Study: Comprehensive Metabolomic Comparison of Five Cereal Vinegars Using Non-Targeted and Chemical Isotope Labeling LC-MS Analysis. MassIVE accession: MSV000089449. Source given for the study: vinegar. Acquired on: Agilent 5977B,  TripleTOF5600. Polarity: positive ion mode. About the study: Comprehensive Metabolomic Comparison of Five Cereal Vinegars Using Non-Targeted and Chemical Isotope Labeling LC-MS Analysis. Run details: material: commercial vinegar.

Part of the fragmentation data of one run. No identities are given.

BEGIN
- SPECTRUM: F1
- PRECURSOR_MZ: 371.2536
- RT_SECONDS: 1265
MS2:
73.0481 27
101.0612 4
129.0555 5
133.0146 4
178.9636 5
207.0305 5
222.9350 8
248.9867 16
250.9678 38
265.0193 8
266.9984 100
268.9783 3
281.0510 16
355.0691 38
END

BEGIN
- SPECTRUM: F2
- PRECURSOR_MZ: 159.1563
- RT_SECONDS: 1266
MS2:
55.9360 56
56.9446 7
57.9360 5
71.9302 25
72.9383 100
76.9278 3
89.9380 9
97.9691 2
113.9591 5
116.9286 3
117.9354 8
128.9509 7
END

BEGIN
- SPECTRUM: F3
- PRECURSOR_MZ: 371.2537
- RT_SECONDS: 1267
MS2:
73.0486 27
129.0553 6
178.9630 6
205.0151 5
206.9941 5
207.0308 5
222.9357 10
248.9878 19
250.9671 50
265.0190 13
266.9976 100
268.9775 5
281.0517 18
355.0699 40
END

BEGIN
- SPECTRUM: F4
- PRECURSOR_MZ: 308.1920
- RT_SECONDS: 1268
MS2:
56.9700 4
181.0859 3
184.8820 5
201.8940 16
308.1943 100
END

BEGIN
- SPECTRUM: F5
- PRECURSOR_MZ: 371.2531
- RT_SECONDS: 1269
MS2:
73.0482 32
129.0527 9
133.0141 6
206.9945 4
207.0312 6
222.9360 7
248.9875 18
250.9699 46
265.0205 12
266.9998 100
268.9859 6
281.0504 20
335.1861 12
355.0695 39
END

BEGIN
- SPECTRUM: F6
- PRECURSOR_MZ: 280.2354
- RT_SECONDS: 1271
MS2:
65.0417 5
67.0550 3
80.0601 2
81.0684 4
93.0362 3
121.0308 11
122.0333 14
128.0588 4
149.0238 100
150.0268 86
201.0448 15
202.0461 12
END

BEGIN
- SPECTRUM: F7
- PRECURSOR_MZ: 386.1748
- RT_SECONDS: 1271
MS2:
55.9383 12
72.9359 24
127.9916 11
146.9879 16
147.9648 20
156.9889 8
198.0347 58
224.0496 59
225.0535 15
240.0813 10
267.0677 83
268.0748 38
286.0917 100
341.1005 24
END

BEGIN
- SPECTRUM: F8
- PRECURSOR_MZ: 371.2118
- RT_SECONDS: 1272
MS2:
73.0485 35
129.0516 12
191.0034 5
207.0004 9
248.9918 20
250.9652 58
265.0215 18
266.9987 100
268.9720 6
281.0517 25
317.1844 6
335.1895 22
355.0668 48
371.2092 28
END

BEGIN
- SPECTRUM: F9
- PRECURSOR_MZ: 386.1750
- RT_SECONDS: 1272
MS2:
55.9355 21
138.9806 15
140.9658 5
149.0043 15
211.0376 55
240.0851 20
267.0633 76
279.0529 7
284.0679 28
286.0768 100
298.0839 15
341.0963 70
END

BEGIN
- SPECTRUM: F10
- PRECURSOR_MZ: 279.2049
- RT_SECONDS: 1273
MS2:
57.0710 2
65.0411 4
93.0342 5
121.0292 11
149.0236 100
201.0468 15
233.0955 2
261.1006 5
END

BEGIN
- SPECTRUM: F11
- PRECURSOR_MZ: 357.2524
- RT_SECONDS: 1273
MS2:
55.9372 6
56.9684 24
73.0490 21
87.0445 54
115.0371 61
233.8257 50
240.0923 25
252.9562 100
321.2011 73
324.9859 44
339.2099 90
357.2482 95
END

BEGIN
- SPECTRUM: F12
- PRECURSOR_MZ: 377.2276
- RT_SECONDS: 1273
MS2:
67.0550 5
213.0890 13
253.1100 55
321.1948 100
323.1909 32
323.2067 32
339.1948 55
339.2178 21
341.1773 48
341.2039 37
341.2244 8
END
